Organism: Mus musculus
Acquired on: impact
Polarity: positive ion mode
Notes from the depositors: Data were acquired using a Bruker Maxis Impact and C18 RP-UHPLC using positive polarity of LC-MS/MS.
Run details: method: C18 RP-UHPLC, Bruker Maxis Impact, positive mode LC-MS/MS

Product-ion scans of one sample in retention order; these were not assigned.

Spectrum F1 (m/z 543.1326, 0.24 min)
112.8972 <30> / 169.9887 <20> / 180.9048 <39> / 196.8788 <22> / 198.9763 <22> / 201.9346 <377> / 202.9391 <26> / 203.9315 <56> / 212.8525 <45> / 363.9862 <182> / 364.9883 <23> / 365.1066 <845> / 365.9804 <25> / 366.1116 <60> / 541.1703 <19> / 543.1326 <1000>

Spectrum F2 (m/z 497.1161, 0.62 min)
84.0465 <22> / 97.0313 <32> / 119.0357 <20> / 129.1022 <30> / 130.0502 <82> / 136.0630 <1000> / 137.0656 <72> / 142.0863 <32> / 159.0607 <65> / 164.0237 <21> / 175.0552 <29> / 177.0348 <153> / 184.1003 <59> / 185.0405 <25> / 209.0106 <26> / 213.1237 <28> / 231.0454 <50> / 259.1149 <30> / 261.1271 <74> / 291.0863 <23> / 292.0972 <27> / 293.1002 <50> / 294.1027 <21> / 330.0625 <20> / 334.1281 <24> / 335.0847 <37> / 348.0720 <118> / 349.0704 <29> / 428.0387 <79> / 429.0370 <24> / 437.1536 <179> / 438.1523 <36> / 439.1550 <27> / 464.1339 <22>

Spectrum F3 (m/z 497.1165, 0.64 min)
84.0468 <32> / 130.0323 <22> / 130.0525 <57> / 131.0467 <23> / 136.0634 <1000> / 137.0633 <71> / 142.0867 <38> / 155.0428 <27> / 159.0613 <52> / 175.0537 <30> / 177.0339 <146> / 184.0988 <36> / 209.0023 <23> / 231.0446 <53> / 243.0462 <25> / 259.1097 <40> / 261.1277 <56> / 288.0649 <25> / 293.0988 <71> / 306.0752 <23> / 334.1207 <37> / 335.0825 <41> / 341.0944 <22> / 348.0681 <100> / 349.0736 <23> / 428.0388 <102> / 437.1519 <229> / 438.1552 <44>

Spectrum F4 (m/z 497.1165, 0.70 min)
130.0512 <83> / 136.0631 <1000> / 137.0650 <59> / 142.0874 <58> / 159.0595 <51> / 175.0555 <26> / 177.0330 <133> / 184.0984 <41> / 231.0438 <43> / 243.0440 <30> / 259.1108 <38> / 261.1274 <96> / 293.0992 <87> / 306.0756 <24> / 334.1259 <36> / 335.0857 <40> / 348.0716 <159> / 428.0375 <89> / 437.1544 <135> / 438.1577 <36>

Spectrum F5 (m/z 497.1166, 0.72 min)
130.0511 <64> / 131.0465 <23> / 136.0627 <1000> / 137.0644 <81> / 142.0877 <38> / 159.0596 <46> / 177.0340 <202> / 184.0975 <55> / 231.0438 <60> / 243.0435 <22> / 259.1123 <33> / 261.1271 <81> / 288.0669 <24> / 292.0940 <37> / 293.0971 <72> / 334.1263 <52> / 335.0854 <43> / 341.0953 <22> / 348.0713 <177> / 349.0746 <30> / 428.0389 <73> / 437.1529 <170> / 438.1553 <45>

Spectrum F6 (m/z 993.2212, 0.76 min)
136.0627 <28> / 159.0604 <46> / 177.0346 <68> / 250.0934 <104> / 293.0974 <46> / 306.0771 <70> / 335.0886 <43> / 341.0948 <41> / 348.0715 <120> / 419.1058 <80> / 437.1543 <250> / 438.1525 <48> / 439.1478 <24> / 446.1160 <20> / 464.1276 <277> / 465.1301 <82> / 466.1266 <45> / 491.1671 <26> / 503.1604 <36> / 517.1179 <49> / 548.1830 <63> / 566.1951 <1000> / 567.1974 <286> / 568.1979 <126> / 569.1922 <25> / 601.1383 <32> / 646.1621 <210> / 647.1597 <59> / 648.1564 <30> / 664.1721 <28> / 744.1329 <22> / 858.1674 <28> / 864.1840 <54> / 993.2225 <402>

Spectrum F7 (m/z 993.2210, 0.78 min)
136.0630 <28> / 159.0602 <47> / 177.0344 <79> / 250.0938 <75> / 293.1000 <54> / 306.0779 <94> / 335.0875 <27> / 341.0898 <23> / 348.0708 <124> / 349.0739 <28> / 419.1071 <61> / 420.1143 <25> / 437.1535 <203> / 438.1542 <42> / 439.1515 <32> / 464.1250 <266> / 465.1295 <77> / 466.1269 <31> / 503.1606 <29> / 517.1179 <58> / 548.1862 <70> / 549.1799 <33> / 566.1942 <1000> / 567.1974 <272> / 568.1939 <136> / 569.1919 <26> / 601.1359 <45> / 646.1608 <251> / 647.1646 <65> / 648.1631 <30> / 662.2216 <23> / 664.1721 <26> / 864.1804 <52> / 993.2193 <404>

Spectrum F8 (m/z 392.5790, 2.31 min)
97.0305 <41> / 98.9874 <22> / 119.0384 <26> / 136.0630 <1000> / 137.0685 <34> / 148.0646 <50> / 157.0787 <26> / 159.0940 <26> / 172.0889 <42> / 175.0844 <28> / 178.0734 <57> / 184.0944 <22> / 198.0689 <35> / 199.1102 <23> / 204.0959 <27> / 209.1049 <28> / 214.0697 <51> / 216.0815 <45> / 224.1211 <32> / 226.0988 <31> / 232.0821 <79> / 243.0878 <120> / 244.0928 <27> / 250.0930 <23> / 254.1282 <30> / 297.0976 <31> / 316.1296 <24> / 323.1131 <52> / 334.0992 <41> / 341.1248 <117> / 342.1292 <30> / 359.1361 <91> / 360.1364 <23>

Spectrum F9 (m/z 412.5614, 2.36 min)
119.0373 <51> / 136.0636 <1000> / 136.9295 <61> / 137.0582 <79> / 154.9393 <46> / 172.9535 <73> / 190.9649 <39> / 273.0980 <37> / 299.0451 <44> / 335.0676 <81> / 341.0587 <34> / 359.0670 <105> / 379.0168 <38> / 397.0239 <217>

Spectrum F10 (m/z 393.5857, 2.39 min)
97.0302 <23> / 136.0629 <1000> / 137.0658 <77> / 172.0884 <51> / 178.0733 <49> / 198.1027 <28> / 214.0739 <29> / 216.0789 <51> / 224.1193 <25> / 232.0828 <65> / 243.0883 <179> / 244.0911 <27> / 254.1326 <21> / 297.0992 <23> / 298.1216 <27> / 323.1180 <26> / 334.0955 <24> / 341.1248 <104> / 348.0691 <33> / 359.1332 <61> / 360.1365 <21>

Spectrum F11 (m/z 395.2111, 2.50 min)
102.0599 <41> / 110.0710 <40> / 129.1022 <189> / 130.0504 <42> / 130.1091 <50> / 136.0627 <1000> / 137.0642 <38> / 171.0894 <48> / 172.0850 <57> / 175.0860 <45> / 178.0750 <47> / 199.0716 <55> / 214.0970 <60> / 216.0733 <37> / 243.0866 <165> / 250.0927 <40> / 259.1040 <52> / 341.1225 <119> / 359.1338 <43>

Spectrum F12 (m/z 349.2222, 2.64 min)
70.0695 <175> / 110.0682 <417> / 120.0833 <186> / 129.1034 <300> / 136.0634 <1000>

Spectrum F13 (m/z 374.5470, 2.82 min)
70.0683 <81> / 84.0834 <73> / 112.0887 <46> / 126.0570 <26> / 129.1035 <77> / 130.0663 <173> / 130.0884 <86> / 147.1153 <54> / 157.1103 <27> / 159.0920 <76> / 169.0772 <92> / 169.1354 <75> / 170.0604 <115> / 171.0931 <36> / 172.0873 <227> / 190.0994 <37> / 195.1143 <29> / 197.0733 <36> / 198.0673 <43> / 198.0964 <50> / 199.0897 <46> / 200.0841 <60> / 212.1395 <40> / 216.0775 <163> / 225.0693 <37> / 243.0879 <1000> / 244.0897 <119> / 246.1824 <46> / 254.1649 <37> / 273.1363 <27> / 294.1202 <32> / 323.1731 <38> / 326.1594 <61> / 343.1879 <32> / 343.2332 <31> / 359.1356 <32>

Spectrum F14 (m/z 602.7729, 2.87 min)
84.0832 <122> / 110.0732 <361> / 129.1035 <1000> / 130.0655 <56> / 130.1053 <83> / 136.0767 <109> / 159.0945 <76> / 193.0992 <41> / 195.1114 <87> / 197.1059 <79> / 213.1240 <85> / 221.0989 <46> / 225.0988 <184> / 235.0884 <38> / 240.1375 <102> / 242.1515 <74> / 243.1147 <43> / 244.1101 <72> / 252.1087 <59> / 253.0896 <40> / 270.1217 <365> / 271.1231 <56> / 286.1410 <38> / 316.1288 <43> / 340.1246 <47> / 353.1828 <133> / 357.1512 <206> / 371.1926 <315> / 411.1596 <42> / 428.1916 <103> / 429.1941 <39> / 546.2528 <67> / 557.2728 <52> / 591.2546 <53> / 594.2608 <46> / 602.7748 <245>

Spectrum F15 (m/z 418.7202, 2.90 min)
70.0686 <221> / 84.0831 <149> / 91.0568 <83> / 110.0728 <65> / 118.0679 <37> / 119.0507 <91> / 120.0826 <122> / 129.1043 <222> / 130.0880 <108> / 136.0767 <1000> / 137.0784 <69> / 141.1034 <253> / 142.1040 <44> / 147.0452 <115> / 147.1137 <142> / 167.0839 <93> / 169.0983 <131> / 184.1087 <102> / 212.1055 <343> / 213.1046 <72> / 217.0966 <34> / 234.1250 <100> / 235.1147 <36> / 262.1263 <39> / 267.0900 <35> / 276.1717 <33> / 283.1409 <59> / 294.1810 <251> / 295.1834 <33> / 304.1626 <37> / 337.1845 <48> / 359.1726 <57> / 363.1660 <47> / 391.1988 <68> / 402.2152 <36> / 408.2258 <107>

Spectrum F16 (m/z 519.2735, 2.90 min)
72.0847 <71> / 114.0927 <552> / 115.0930 <73> / 120.0802 <45> / 129.1032 <74> / 130.0515 <47> / 136.0766 <335> / 142.0879 <362> / 144.1008 <43> / 159.1145 <149> / 172.1076 <70> / 175.0734 <66> / 175.1194 <195> / 187.1116 <48> / 187.1471 <46> / 203.0653 <52> / 215.1036 <63> / 256.1304 <43> / 257.1137 <239> / 259.1395 <74> / 276.1676 <117> / 284.1236 <43> / 285.1945 <46> / 302.1355 <48> / 303.1501 <82> / 326.1385 <68> / 344.1454 <62> / 391.2224 <420> / 391.7216 <189> / 392.2241 <45> / 398.2146 <71> / 415.2332 <74> / 448.7322 <70> / 516.3117 <222> / 517.3207 <125> / 519.2733 <1000>

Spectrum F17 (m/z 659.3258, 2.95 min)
70.0681 <63> / 84.0842 <25> / 129.1036 <64> / 133.0630 <57> / 136.0784 <98> / 141.1020 <24> / 199.0732 <53> / 200.1409 <24> / 213.0883 <133> / 214.0872 <27> / 230.1142 <1000> / 231.1176 <129> / 256.0948 <58> / 259.1051 <76> / 274.1054 <40> / 297.1583 <26> / 301.1551 <29> / 302.1528 <23> / 330.1446 <32> / 343.1232 <23> / 388.1472 <87> / 398.2039 <61> / 441.2128 <22> / 442.1571 <26> / 459.1827 <98> / 460.1934 <20> / 462.2672 <27> / 570.2493 <27> / 613.2911 <24> / 630.3601 <31>

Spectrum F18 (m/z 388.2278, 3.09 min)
70.0686 <616> / 72.0836 <289> / 110.0785 <147> / 112.0888 <339> / 113.0744 <149> / 115.0903 <241> / 120.0830 <528> / 129.1016 <141> / 131.0817 <272> / 141.1030 <984> / 158.0928 <159> / 159.0772 <192> / 159.1135 <891> / 160.1162 <107> / 169.0977 <660> / 169.1389 <100> / 175.1204 <328> / 187.1110 <392> / 197.1290 <103> / 212.1403 <119> / 238.1175 <205> / 239.1562 <168> / 240.1389 <249> / 256.1292 <381> / 257.1646 <235> / 263.1423 <132> / 274.1896 <134> / 305.1621 <1000> / 306.1631 <195> / 322.1862 <137> / 326.1867 <141> / 338.6928 <290> / 339.1937 <283> / 344.1896 <98> / 361.2182 <608> / 362.2173 <100>

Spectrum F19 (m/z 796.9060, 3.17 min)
120.0822 <42> / 129.1030 <159> / 130.0880 <38> / 136.0777 <30> / 147.1144 <62> / 199.0703 <55> / 200.1404 <34> / 212.1037 <128> / 256.0926 <60> / 259.1047 <112> / 274.1055 <55> / 294.1823 <137> / 297.1567 <30> / 330.1417 <41> / 343.1271 <31> / 359.1726 <67> / 370.1351 <33> / 388.1467 <131> / 389.1510 <28> / 408.2268 <57> / 441.2034 <34> / 459.1841 <178> / 460.1884 <36> / 488.2519 <65> / 505.2778 <317> / 506.2802 <100> / 570.2478 <37> / 576.3143 <35> / 673.3674 <184> / 674.3691 <70> / 700.3599 <94> / 701.3652 <37> / 732.3861 <27> / 757.3820 <46> / 795.3463 <28> / 796.9053 <1000>

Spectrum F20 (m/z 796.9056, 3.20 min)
84.0834 <63> / 120.0823 <67> / 129.1029 <183> / 130.0887 <40> / 136.0765 <56> / 147.1137 <116> / 184.1088 <41> / 199.0728 <101> / 200.1404 <67> / 212.1040 <206> / 256.0942 <88> / 259.1048 <160> / 274.1036 <82> / 294.1821 <166> / 330.1411 <41> / 343.1272 <40> / 359.1713 <65> / 388.1464 <177> / 389.1529 <40> / 391.2008 <40> / 408.2250 <85> / 441.2086 <52> / 459.1842 <244> / 460.1847 <49> / 488.2523 <69> / 505.2773 <484> / 506.2809 <146> / 570.2516 <47> / 576.3157 <40> / 673.3672 <234> / 674.3695 <83> / 700.3630 <103> / 701.3647 <42> / 757.3874 <53> / 788.4003 <41> / 796.9055 <1000>

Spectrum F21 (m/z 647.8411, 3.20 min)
86.0987 <59> / 114.0927 <151> / 120.0814 <84> / 129.1027 <67> / 136.0774 <46> / 142.0872 <199> / 155.0804 <39> / 159.1144 <61> / 175.0743 <58> / 183.1522 <36> / 200.1056 <42> / 201.0880 <46> / 201.1241 <34> / 211.1425 <45> / 217.1364 <49> / 245.1284 <37> / 257.1146 <116> / 284.1247 <33> / 316.1641 <78> / 326.1351 <68> / 344.1478 <55> / 358.2166 <51> / 425.2111 <34> / 429.2501 <41> / 446.2646 <31> / 510.2631 <47> / 519.7892 <110> / 520.2849 <99> / 533.2715 <78> / 534.2787 <32> / 557.3098 <41> / 596.3315 <31> / 596.8403 <41> / 625.8267 <39> / 638.8326 <47> / 647.8395 <1000>

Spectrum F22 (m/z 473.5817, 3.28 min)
70.0684 <169> / 84.0825 <165> / 86.0990 <175> / 110.0724 <139> / 112.0866 <73> / 113.0711 <109> / 120.0815 <1000> / 121.0872 <145> / 129.1035 <831> / 130.1068 <76> / 136.0732 <165> / 155.0836 <118> / 156.0124 <72> / 156.0783 <170> / 159.0930 <79> / 167.0941 <73> / 183.1510 <119> / 186.1238 <540> / 195.1106 <90> / 199.1075 <93> / 204.1331 <88> / 217.1358 <89> / 221.1302 <107> / 235.1202 <88> / 260.1972 <127> / 283.1744 <226> / 301.1876 <136> / 317.2219 <193> / 353.0922 <130> / 370.1346 <223> / 371.1378 <75> / 387.1638 <510> / 388.1755 <99> / 389.1773 <80> / 414.2719 <356> / 415.2734 <123>

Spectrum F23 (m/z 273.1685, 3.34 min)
130.0665 <53> / 202.1004 <132> / 246.0861 <138> / 273.1684 <1000>

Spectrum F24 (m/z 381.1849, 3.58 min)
83.0624 <46> / 103.0557 <131> / 110.0719 <431> / 111.0772 <46> / 120.0814 <1000> / 121.0853 <93> / 162.1028 <88> / 163.1093 <40> / 166.0626 <172> / 167.0626 <33> / 207.1246 <123> / 212.1200 <67> / 235.1197 <353> / 236.1163 <70> / 257.1400 <177> / 285.1269 <50> / 364.1734 <52>

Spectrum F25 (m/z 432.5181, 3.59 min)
70.0680 <54> / 76.0260 <49> / 84.0442 <77> / 86.0979 <74> / 104.0557 <90> / 110.0719 <271> / 120.0821 <323> / 127.1134 <214> / 129.1034 <54> / 136.0741 <91> / 146.0627 <49> / 159.0846 <1000> / 162.0206 <202> / 166.0623 <58> / 179.0500 <147> / 202.1259 <205> / 225.0943 <54> / 233.0533 <112> / 235.1194 <110> / 257.1427 <65> / 287.1408 <161> / 301.1518 <52> / 351.1401 <54> / 359.1649 <184> / 414.1150 <50> / 417.6957 <64> / 418.1810 <68>

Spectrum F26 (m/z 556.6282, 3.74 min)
84.0834 <81> / 86.0979 <86> / 110.0729 <174> / 120.0834 <104> / 129.1030 <260> / 130.0631 <104> / 132.0818 <120> / 136.0767 <40> / 143.1179 <47> / 144.0806 <94> / 159.0925 <1000> / 160.0959 <177> / 164.1183 <53> / 166.0622 <178> / 170.0580 <90> / 171.1118 <43> / 186.1237 <49> / 187.0838 <46> / 201.1263 <57> / 209.1422 <59> / 211.1453 <58> / 217.0848 <37> / 220.1078 <121> / 223.1531 <51> / 229.1148 <40> / 237.1351 <392> / 238.1343 <38> / 240.1305 <71> / 251.1468 <49> / 259.1071 <248> / 260.1114 <73> / 276.1347 <80> / 288.1181 <40> / 329.1877 <48> / 350.2169 <117> / 483.2575 <37>

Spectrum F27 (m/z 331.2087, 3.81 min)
109.1007 <227> / 110.1039 <35> / 127.1121 <62> / 145.0444 <32> / 329.1900 <90> / 331.2086 <1000>

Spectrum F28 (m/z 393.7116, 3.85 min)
70.0681 <101> / 84.0823 <122> / 98.0625 <27> / 103.0552 <71> / 120.0813 <1000> / 121.0853 <110> / 129.1031 <465> / 130.1050 <35> / 131.0488 <39> / 147.1119 <35> / 158.0980 <20> / 166.0859 <55> / 171.1133 <41> / 176.1079 <48> / 181.0969 <80> / 199.1133 <38> / 200.1093 <22> / 221.1290 <176> / 249.1228 <33> / 276.1707 <64> / 294.1812 <126> / 295.1874 <22> / 320.1780 <25>

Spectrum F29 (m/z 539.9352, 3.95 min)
86.0988 <42> / 110.0719 <80> / 120.0818 <203> / 148.0051 <67> / 221.1217 <38> / 502.2526 <45> / 520.2688 <47> / 537.3173 <78> / 538.2919 <1000>

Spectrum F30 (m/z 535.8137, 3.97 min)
126.0216 <291> / 133.0872 <64> / 135.1168 <34> / 144.0797 <25> / 148.0037 <1000> / 150.0006 <28> / 159.1163 <46> / 161.1332 <59> / 177.1163 <38> / 185.1313 <35> / 208.0628 <85> / 213.1615 <29> / 223.1421 <25> / 314.1400 <35> / 319.2392 <57> / 320.2441 <26> / 337.2499 <216> / 338.2538 <52> / 355.2582 <99> / 395.2551 <65> / 412.2784 <25> / 413.2647 <79> / 450.2662 <33> / 462.2643 <249> / 463.2666 <115> / 464.2646 <46> / 480.2739 <210> / 481.2755 <95> / 484.2433 <172> / 500.2104 <25> / 502.2560 <262> / 503.2585 <51> / 518.2192 <131> / 519.2246 <40> / 520.2662 <206> / 521.2628 <30>

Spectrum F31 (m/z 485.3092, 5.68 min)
482.2741 <38> / 483.2878 <109> / 485.3085 <1000>

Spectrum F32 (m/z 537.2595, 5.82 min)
103.0580 <21> / 105.0739 <22> / 107.0887 <31> / 111.0478 <26> / 119.0869 <891> / 120.0903 <108> / 123.0569 <1000> / 124.0607 <75> / 128.0734 <21> / 129.0559 <41> / 133.0667 <38> / 135.0822 <446> / 136.0833 <54> / 147.0658 <26> / 281.1440 <37> / 415.2158 <22> / 416.2118 <43> / 476.2292 <48>

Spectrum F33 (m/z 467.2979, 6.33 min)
325.2704 <28> / 464.2763 <38> / 465.2836 <179> / 467.2991 <1000>

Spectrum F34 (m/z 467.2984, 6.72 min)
467.2973 <1000>

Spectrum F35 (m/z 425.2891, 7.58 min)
281.1407 <43> / 311.3026 <28> / 313.2077 <43> / 331.2138 <50> / 337.2083 <36> / 339.2187 <71> / 340.2254 <33> / 355.2160 <65> / 357.2351 <43> / 365.1947 <36> / 366.1964 <28> / 422.2756 <37> / 425.2892 <1000>

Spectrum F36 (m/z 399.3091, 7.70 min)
115.9651 <54> / 133.9727 <40> / 337.2076 <59> / 355.2171 <120> / 379.3203 <52> / 399.3102 <1000>

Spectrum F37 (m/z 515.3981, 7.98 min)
95.0876 <41> / 112.0299 <159> / 121.0347 <80> / 131.0036 <75> / 149.0143 <97> / 167.0244 <56> / 203.1322 <31> / 212.1385 <34> / 223.0500 <281> / 224.0494 <26> / 231.1451 <667> / 239.2390 <52> / 240.1491 <76> / 240.2402 <21> / 295.1946 <83> / 313.2072 <228> / 313.2743 <91> / 314.2131 <44> / 314.2804 <20> / 331.2175 <450> / 332.2220 <116> / 349.2251 <24> / 350.2607 <1000> / 350.7612 <376> / 351.2619 <105> / 359.2606 <24> / 363.1711 <20> / 369.2363 <21> / 387.2451 <367> / 388.2451 <62> / 405.2549 <94> / 406.2559 <21> / 513.3541 <26>

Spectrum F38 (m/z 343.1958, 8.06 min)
343.1958 <1000>

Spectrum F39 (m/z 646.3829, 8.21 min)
161.0611 <236> / 162.0648 <28> / 175.1124 <73> / 177.0926 <65> / 205.0859 <30> / 217.1238 <1000> / 218.1277 <172> / 261.1502 <546> / 262.1527 <102> / 269.1545 <31> / 325.2178 <926> / 326.2214 <231> / 327.2230 <29> / 367.2306 <57> / 391.2311 <34>

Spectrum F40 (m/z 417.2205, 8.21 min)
98.9760 <22> / 175.1141 <32> / 325.2184 <1000> / 326.2227 <213> / 327.2263 <29> / 397.2130 <20> / 417.2203 <27>
